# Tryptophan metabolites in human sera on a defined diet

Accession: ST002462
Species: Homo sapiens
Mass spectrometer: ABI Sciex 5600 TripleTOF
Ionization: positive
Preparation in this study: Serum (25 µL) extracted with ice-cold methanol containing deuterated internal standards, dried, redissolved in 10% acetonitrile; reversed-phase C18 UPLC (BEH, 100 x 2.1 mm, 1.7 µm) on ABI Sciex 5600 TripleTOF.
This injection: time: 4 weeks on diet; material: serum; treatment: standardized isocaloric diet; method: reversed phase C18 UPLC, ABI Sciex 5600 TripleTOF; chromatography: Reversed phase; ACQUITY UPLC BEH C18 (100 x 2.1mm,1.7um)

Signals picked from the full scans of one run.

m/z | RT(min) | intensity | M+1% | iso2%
270.308 | 15.99 | 7.7e1 | - | -
399.267 | 16.02 | 3.2e2 | - | -
395.376 | 16.02 | 1.8e2 | - | -
363.215 | 16.02 | 1.4e2 | - | -
100.965 | 16.02 | 9.8e1 | - | -
187.078 | 16.02 | 7.7e1 | - | -
449.415 | 16.06 | 5.9e2 | - | -
487.399 | 16.06 | 4.9e2 | - | -
385.879 | 16.06 | 4.3e2 | - | -
463.431 | 16.06 | 2.3e2 | - | -
461.377 | 16.06 | 2.3e2 | - | -
373.318 | 16.06 | 1.8e2 | - | -
405.418 | 16.06 | 1.6e2 | - | -
490.417 | 16.06 | 1.5e2 | - | -
485.442 | 16.06 | 1.5e2 | - | -
403.321 | 16.06 | 1.3e2 | - | -
475.358 | 16.06 | 1.1e2 | - | -
295.184 | 16.06 | 1.1e2 | - | -
350.291 | 16.06 | 1.0e2 | - | -
422.340 | 16.06 | 1.0e2 | - | -
293.317 | 16.06 | 7.0e1 | - | -
123.109 | 16.10 | 2.2e2 | - | -
412.321 | 16.10 | 9.7e1 | - | -
215.146 | 16.10 | 8.1e1 | - | -
267.299 | 16.10 | 6.8e1 | - | -
383.336 | 16.14 | 2.2e2 | - | -
429.303 | 16.14 | 2.1e2 | - | -
364.852 | 16.14 | 1.8e2 | - | -
435.400 | 16.14 | 1.6e2 | - | -
273.198 | 16.14 | 1.1e2 | - | -
213.131 | 16.14 | 8.1e1 | - | -
429.309 | 16.18 | 2.7e2 | - | -
240.221 | 16.18 | 2.5e2 | - | -
416.829 | 16.18 | 2.2e2 | - | -
363.331 | 16.18 | 1.5e2 | - | -
443.384 | 16.18 | 1.4e2 | - | -
425.831 | 16.18 | 1.3e2 | - | -
229.166 | 16.18 | 8.2e1 | - | -
393.878 | 16.18 | 8.1e1 | - | -
414.826 | 16.18 | 6.0e1 | - | -
354.293 | 16.22 | 5.9e2 | - | -
379.328 | 16.22 | 3.4e2 | - | -
473.407 | 16.22 | 2.6e2 | - | -
469.422 | 16.22 | 1.8e2 | - | -
485.380 | 16.22 | 1.5e2 | - | -
448.440 | 16.22 | 1.3e2 | - | -
401.384 | 16.22 | 9.2e1 | - | -
403.402 | 16.25 | 6.1e2 | - | -
250.205 | 16.25 | 5.6e2 | - | -
471.400 | 16.25 | 3.4e2 | - | -
193.178 | 16.25 | 2.2e2 | - | -
417.333 | 16.25 | 2.1e2 | - | -
455.374 | 16.25 | 1.7e2 | - | -
198.204 | 16.25 | 1.6e2 | - | -
374.345 | 16.25 | 1.6e2 | - | -
379.361 | 16.25 | 1.2e2 | - | -
419.400 | 16.25 | 9.2e1 | - | -
164.159 | 16.25 | 8.4e1 | - | -
153.105 | 16.25 | 5.5e1 | - | -
431.403 | 16.29 | 5.0e2 | 26 | -
397.881 | 16.29 | 3.6e2 | - | -
305.191 | 16.29 | 3.5e2 | - | -
399.389 | 16.29 | 3.5e2 | - | -
450.419 | 16.29 | 3.3e2 | - | -
355.830 | 16.29 | 3.1e2 | - | -
406.385 | 16.29 | 2.4e2 | - | -
245.252 | 16.29 | 2.4e2 | - | -
371.860 | 16.29 | 2.3e2 | - | -
412.825 | 16.29 | 2.2e2 | - | -
358.344 | 16.29 | 2.2e2 | - | -
349.222 | 16.29 | 2.0e2 | - | -
264.268 | 16.29 | 2.0e2 | - | -
321.275 | 16.29 | 1.9e2 | - | -
363.353 | 16.29 | 1.8e2 | - | -
301.175 | 16.29 | 1.8e2 | - | -
235.193 | 16.29 | 1.8e2 | - | -
367.378 | 16.29 | 1.7e2 | - | -
185.098 | 16.29 | 1.7e2 | - | -
351.338 | 16.29 | 1.5e2 | - | -
311.182 | 16.29 | 1.2e2 | - | -
163.164 | 16.29 | 1.2e2 | - | -
426.368 | 16.29 | 1.2e2 | - | -
257.275 | 16.29 | 1.2e2 | - | -
371.307 | 16.29 | 1.1e2 | - | -
425.411 | 16.29 | 1.0e2 | - | -
374.285 | 16.29 | 9.8e1 | - | -
355.148 | 16.29 | 8.9e1 | - | -
253.170 | 16.29 | 8.1e1 | - | -
181.176 | 16.29 | 8.0e1 | - | -
309.204 | 16.29 | 6.7e1 | - | -
436.830 | 16.29 | 6.6e1 | - | -
124.097 | 16.33 | 5.4e2 | - | -
247.268 | 16.33 | 3.5e2 | - | -
409.317 | 16.33 | 2.7e2 | - | -
195.121 | 16.33 | 2.4e2 | - | -
214.203 | 16.33 | 2.1e2 | - | -
493.448 | 16.33 | 1.6e2 | - | -
386.383 | 16.33 | 1.6e2 | - | -
407.896 | 16.33 | 1.3e2 | - | -
158.977 | 16.33 | 8.4e1 | - | -
178.175 | 16.33 | 8.0e1 | - | -
235.229 | 16.33 | 7.3e1 | - | -
250.280 | 16.37 | 2.7e2 | - | -
391.881 | 16.37 | 2.2e2 | - | -
431.328 | 16.37 | 2.1e2 | - | -
453.348 | 16.37 | 2.0e2 | - | -
469.436 | 16.37 | 2.0e2 | - | -
451.375 | 16.37 | 2.0e2 | - | -
239.262 | 16.37 | 1.8e2 | - | -
378.870 | 16.37 | 1.5e2 | - | -
428.850 | 16.37 | 1.3e2 | - | -
383.363 | 16.37 | 1.3e2 | - | -
185.172 | 16.37 | 9.6e1 | - | -
213.206 | 16.37 | 9.4e1 | - | -
341.307 | 16.37 | 8.2e1 | - | -
366.351 | 16.37 | 6.2e1 | - | -
143.120 | 16.37 | 5.5e1 | - | -
263.265 | 16.41 | 4.3e2 | - | -
333.315 | 16.41 | 2.4e2 | - | -
136.124 | 16.41 | 2.2e2 | - | -
350.333 | 16.41 | 1.4e2 | - | -
349.326 | 16.41 | 1.3e2 | - | -
393.880 | 16.41 | 1.0e2 | - | -
171.154 | 16.41 | 9.3e1 | - | -
115.973 | 16.41 | 7.2e1 | - | -
365.307 | 16.41 | 7.1e1 | - | -
221.139 | 16.41 | 7.0e1 | - | -
213.168 | 16.41 | 6.5e1 | - | -
371.401 | 16.45 | 1.8e2 | - | -
496.392 | 16.45 | 1.5e2 | - | -
199.188 | 16.45 | 1.3e2 | - | -
405.349 | 16.45 | 1.2e2 | - | -
347.330 | 16.45 | 9.4e1 | - | -
372.144 | 16.45 | 5.1e1 | - | -
135.129 | 16.48 | 6.5e2 | - | -
334.310 | 16.48 | 6.1e2 | - | -
340.322 | 16.48 | 3.3e2 | - | -
147.130 | 16.48 | 2.9e2 | - | -
95.093 | 16.48 | 1.7e2 | - | -
387.800 | 16.48 | 1.2e2 | 70 | -
300.181 | 16.48 | 1.1e2 | - | -
335.255 | 16.48 | 1.0e2 | - | -
397.801 | 16.48 | 9.4e1 | - | -
94.072 | 16.48 | 8.9e1 | - | -
459.331 | 16.48 | 7.7e1 | - | -
488.540 | 16.52 | 4.6e2 | - | -
487.355 | 16.52 | 1.5e2 | - | -
395.375 | 16.52 | 1.3e2 | - | -
499.456 | 16.52 | 1.2e2 | - | -
337.820 | 16.56 | 1.7e2 | - | -
345.321 | 16.56 | 1.5e2 | - | -
373.286 | 16.56 | 1.4e2 | - | -
226.203 | 16.60 | 4.1e2 | - | -
211.192 | 16.60 | 1.7e2 | - | -
261.249 | 16.64 | 6.7e2 | - | -
364.299 | 16.64 | 3.2e2 | 51 | -
243.237 | 16.64 | 2.6e2 | - | -
323.231 | 16.64 | 2.6e2 | - | -
378.370 | 16.64 | 2.2e2 | - | -
123.127 | 16.64 | 1.6e2 | - | -
137.144 | 16.64 | 1.4e2 | - | -
169.138 | 16.64 | 1.2e2 | - | -
149.146 | 16.64 | 7.1e1 | - | -
215.147 | 16.64 | 7.0e1 | - | -
427.294 | 16.68 | 5.5e2 | - | -
482.461 | 16.68 | 5.3e2 | - | -
227.224 | 16.68 | 4.8e2 | - | -
467.428 | 16.68 | 4.7e2 | - | -
375.332 | 16.68 | 3.5e2 | - | -
438.428 | 16.68 | 2.5e2 | - | -
311.290 | 16.68 | 2.2e2 | - | -
448.438 | 16.68 | 1.8e2 | - | -
433.419 | 16.68 | 1.8e2 | - | -
301.322 | 16.68 | 1.7e2 | - | -
425.327 | 16.68 | 1.7e2 | - | -
297.277 | 16.68 | 1.5e2 | - | -
355.256 | 16.68 | 1.4e2 | - | -
350.297 | 16.68 | 1.3e2 | - | -
452.430 | 16.68 | 1.1e2 | - | -
422.813 | 16.68 | 1.1e2 | - | -
463.432 | 16.68 | 8.6e1 | - | -
251.228 | 16.68 | 7.3e1 | - | -
229.166 | 16.68 | 6.6e1 | - | -
360.362 | 16.68 | 5.6e1 | - | -
358.348 | 16.71 | 4.0e2 | - | -
214.202 | 16.71 | 3.9e2 | - | -
472.505 | 16.71 | 2.0e2 | - | -
475.433 | 16.71 | 1.6e2 | - | -
197.173 | 16.71 | 1.3e2 | - | -
371.359 | 16.75 | 6.6e2 | 22 | -
340.395 | 16.75 | 3.8e2 | - | -
262.282 | 16.75 | 2.5e2 | - | -
429.307 | 16.75 | 2.3e2 | - | -
451.426 | 16.75 | 2.3e2 | - | -
377.369 | 16.75 | 2.1e2 | - | -
339.220 | 16.75 | 1.8e2 | - | -
283.206 | 16.75 | 1.5e2 | - | -
407.804 | 16.75 | 1.2e2 | - | -
355.213 | 16.75 | 1.1e2 | - | -
393.256 | 16.75 | 1.1e2 | - | -
361.338 | 16.75 | 1.1e2 | - | -
284.326 | 16.75 | 9.1e1 | - | -
271.292 | 16.75 | 6.6e1 | - | -
425.409 | 16.79 | 6.2e2 | - | -
465.408 | 16.79 | 5.7e2 | - | -
407.397 | 16.79 | 5.2e2 | - | -
389.384 | 16.79 | 2.0e2 | - | -
384.321 | 16.79 | 1.6e2 | - | -
357.188 | 16.79 | 1.5e2 | - | -
241.206 | 16.79 | 6.1e1 | - | -
487.354 | 16.83 | 1.2e2 | - | -
313.308 | 16.83 | 1.1e2 | - | -
259.216 | 16.83 | 8.2e1 | - | -
437.328 | 16.83 | 8.1e1 | - | -
278.276 | 16.87 | 5.2e2 | - | -
163.127 | 16.87 | 3.1e2 | - | -
170.170 | 16.87 | 2.9e2 | - | -
403.399 | 16.87 | 2.7e2 | - | -
121.111 | 16.87 | 1.1e2 | - | -
394.302 | 16.87 | 1.1e2 | - | -
238.166 | 16.91 | 6.1e2 | - | -
207.196 | 16.91 | 4.8e2 | - | -
135.129 | 16.91 | 4.6e2 | - | -
263.266 | 16.91 | 3.8e2 | - | -
147.131 | 16.91 | 3.8e2 | - | -
419.363 | 16.91 | 3.7e2 | - | -
189.183 | 16.91 | 3.5e2 | - | -
153.141 | 16.91 | 3.3e2 | - | -
359.334 | 16.91 | 3.2e2 | - | -
371.145 | 16.91 | 2.6e2 | - | -
299.291 | 16.91 | 2.4e2 | - | -
313.179 | 16.91 | 2.3e2 | - | -
81.076 | 16.91 | 1.7e2 | - | -
433.412 | 16.91 | 1.6e2 | - | -
273.196 | 16.91 | 1.6e2 | - | -
213.134 | 16.91 | 1.6e2 | - | -
384.820 | 16.91 | 1.5e2 | - | -
417.335 | 16.91 | 1.5e2 | - | -
125.104 | 16.91 | 1.4e2 | - | -
241.278 | 16.91 | 1.4e2 | - | -
412.353 | 16.91 | 1.2e2 | - | -
405.418 | 16.91 | 1.2e2 | - | -
336.167 | 16.91 | 1.1e2 | - | -
114.145 | 16.91 | 1.0e2 | - | -
179.124 | 16.91 | 9.1e1 | - | -
376.331 | 16.91 | 8.5e1 | - | -
365.300 | 16.91 | 7.4e1 | - | -
350.334 | 16.94 | 6.6e2 | 64 | -
365.342 | 16.94 | 3.8e2 | 39 | -
384.316 | 16.94 | 1.9e2 | - | -
225.208 | 16.94 | 1.5e2 | - | -
171.117 | 16.94 | 1.1e2 | - | -
251.226 | 16.94 | 1.1e2 | - | -
290.232 | 16.94 | 1.0e2 | - | -
317.302 | 16.94 | 1.0e2 | - | -
155.122 | 16.94 | 5.5e1 | - | -
355.827 | 17.02 | 1.5e2 | - | -
430.294 | 17.02 | 9.2e1 | - | -
57.056 | 17.02 | 6.7e1 | - | -
378.315 | 17.02 | 6.6e1 | - | -
167.050 | 17.06 | 4.6e2 | - | -
395.387 | 17.06 | 2.0e2 | - | -
412.006 | 17.06 | 2.0e2 | - | -
429.369 | 17.06 | 1.8e2 | - | -
378.370 | 17.06 | 1.7e2 | - | -
358.173 | 17.06 | 1.6e2 | - | -
481.310 | 17.06 | 1.6e2 | - | -
445.373 | 17.06 | 1.5e2 | - | -
317.141 | 17.06 | 1.3e2 | - | -
416.824 | 17.06 | 1.3e2 | - | -
303.256 | 17.06 | 1.1e2 | - | -
361.209 | 17.06 | 1.1e2 | - | -
363.339 | 17.06 | 1.0e2 | - | -
475.293 | 17.06 | 8.7e1 | - | -
390.098 | 17.06 | 7.1e1 | - | -
227.224 | 17.06 | 7.0e1 | - | -
292.304 | 17.06 | 6.1e1 | - | -
352.257 | 17.10 | 2.8e2 | - | -
280.294 | 17.10 | 2.0e2 | - | -
121.038 | 17.10 | 6.8e1 | - | -
253.243 | 17.10 | 5.6e1 | - | -
88.118 | 17.10 | 4.8e1 | - | -
351.291 | 17.14 | 4.0e2 | - | -
429.291 | 17.14 | 3.7e2 | - | -
309.312 | 17.14 | 3.1e2 | - | -
332.152 | 17.14 | 1.1e2 | - | -
450.424 | 17.14 | 9.3e1 | - | -
435.353 | 17.14 | 7.7e1 | - | -
405.882 | 17.14 | 7.4e1 | - | -
355.149 | 17.14 | 6.4e1 | - | -
291.300 | 17.17 | 2.2e2 | - | -
54.036 | 17.17 | 1.5e2 | - | -
393.306 | 17.17 | 1.0e2 | - | -
197.173 | 17.17 | 7.8e1 | - | -
92.044 | 17.17 | 7.8e1 | - | -
368.346 | 17.17 | 5.4e1 | - | -
52.009 | 17.17 | 4.6e1 | - | -
193.178 | 17.17 | 4.6e1 | - | -
416.325 | 17.21 | 2.2e2 | - | -
451.428 | 17.21 | 1.9e2 | - | -
473.405 | 17.21 | 1.7e2 | - | -
463.342 | 17.21 | 1.5e2 | - | -
445.416 | 17.21 | 1.5e2 | - | -
376.326 | 17.21 | 1.4e2 | - | -
448.405 | 17.21 | 1.0e2 | - | -
463.396 | 17.21 | 1.0e2 | - | -
464.430 | 17.21 | 8.8e1 | - | -
432.404 | 17.21 | 7.0e1 | - | -
375.332 | 17.25 | 2.1e2 | - | -
293.171 | 17.25 | 1.7e2 | - | -
283.139 | 17.25 | 1.7e2 | - | -
448.437 | 17.25 | 1.2e2 | - | -
349.325 | 17.25 | 8.8e1 | - | -
323.183 | 17.25 | 4.8e1 | - | -
102.099 | 17.25 | 4.5e1 | - | -
299.172 | 17.29 | 5.7e2 | 34 | -
417.342 | 17.29 | 1.4e2 | - | -
284.147 | 17.29 | 1.3e2 | - | -
315.211 | 17.29 | 1.0e2 | - | -
321.161 | 17.29 | 8.1e1 | - | -
469.420 | 17.29 | 8.0e1 | - | -
440.398 | 17.29 | 7.8e1 | - | -
373.314 | 17.29 | 6.6e1 | - | -
477.445 | 17.29 | 6.0e1 | - | -
400.316 | 17.33 | 2.7e2 | 44 | -
285.154 | 17.33 | 2.2e2 | - | -
395.366 | 17.33 | 1.4e2 | - | -
377.351 | 17.33 | 1.2e2 | - | -
384.317 | 17.33 | 1.1e2 | - | -
405.878 | 17.33 | 9.5e1 | - | -
283.206 | 17.33 | 8.7e1 | - | -
255.225 | 17.33 | 7.2e1 | - | -
97.072 | 17.33 | 5.4e1 | - | -
461.378 | 17.37 | 4.9e2 | - | -
223.191 | 17.37 | 1.9e2 | - | -
298.342 | 17.37 | 1.6e2 | - | -
239.261 | 17.37 | 9.3e1 | - | -
451.423 | 17.37 | 9.2e1 | - | -
199.114 | 17.37 | 9.0e1 | - | -
392.827 | 17.40 | 7.8e1 | - | -
399.391 | 17.44 | 1.1e2 | - | -
365.178 | 17.44 | 6.5e1 | - | -
421.415 | 17.44 | 6.4e1 | - | -
437.286 | 17.44 | 5.4e1 | - | -
325.201 | 17.44 | 5.1e1 | - | -
482.457 | 17.44 | 4.7e1 | - | -
304.294 | 17.48 | 4.5e2 | - | -
351.330 | 17.48 | 1.3e2 | - | -
428.297 | 17.48 | 9.8e1 | - | -
193.142 | 17.48 | 7.1e1 | - | -
489.412 | 17.52 | 6.2e2 | - | -
467.427 | 17.52 | 5.5e2 | - | -
491.429 | 17.52 | 5.3e2 | - | -
238.249 | 17.52 | 5.2e2 | - | -
305.281 | 17.52 | 4.3e2 | - | -
247.268 | 17.52 | 3.8e2 | - | -
391.375 | 17.52 | 3.6e2 | - | -
407.796 | 17.52 | 3.6e2 | - | -
412.826 | 17.52 | 3.5e2 | - | -
319.229 | 17.52 | 3.1e2 | - | -
391.824 | 17.52 | 3.1e2 | - | -
419.364 | 17.52 | 2.7e2 | - | -
401.385 | 17.52 | 2.6e2 | - | -
405.379 | 17.52 | 2.4e2 | - | -
495.461 | 17.52 | 2.4e2 | - | -
487.417 | 17.52 | 2.3e2 | - | -
477.373 | 17.52 | 2.3e2 | - | -
292.292 | 17.52 | 2.2e2 | - | -
451.429 | 17.52 | 2.2e2 | - | -
471.401 | 17.52 | 2.1e2 | - | -
496.395 | 17.52 | 2.1e2 | - | -
406.795 | 17.52 | 2.1e2 | - | -
167.050 | 17.52 | 2.1e2 | - | -
407.347 | 17.52 | 2.0e2 | - | -
181.175 | 17.52 | 1.7e2 | - | -
383.338 | 17.52 | 1.7e2 | - | -
163.163 | 17.52 | 1.7e2 | - | -
485.375 | 17.52 | 1.6e2 | - | -
295.183 | 17.52 | 1.5e2 | - | -
215.147 | 17.52 | 1.4e2 | - | -
338.208 | 17.52 | 1.4e2 | - | -
309.240 | 17.52 | 1.4e2 | - | -
220.204 | 17.52 | 1.3e2 | - | -
303.250 | 17.52 | 1.2e2 | - | -
371.271 | 17.52 | 1.2e2 | - | -
121.112 | 17.52 | 1.2e2 | - | -
199.189 | 17.52 | 1.1e2 | - | -
189.182 | 17.52 | 1.1e2 | - | -
341.342 | 17.52 | 1.1e2 | - | -
139.124 | 17.52 | 1.0e2 | - | -
185.171 | 17.52 | 1.0e2 | - | -
161.147 | 17.52 | 1.0e2 | - | -
465.413 | 17.52 | 9.5e1 | - | -
147.126 | 17.52 | 9.1e1 | - | -
280.264 | 17.52 | 7.4e1 | - | -
178.176 | 17.52 | 7.3e1 | - | -
119.095 | 17.52 | 6.7e1 | - | -
145.135 | 17.52 | 6.2e1 | - | -
171.158 | 17.56 | 8.9e1 | - | -
409.339 | 17.56 | 8.4e1 | - | -
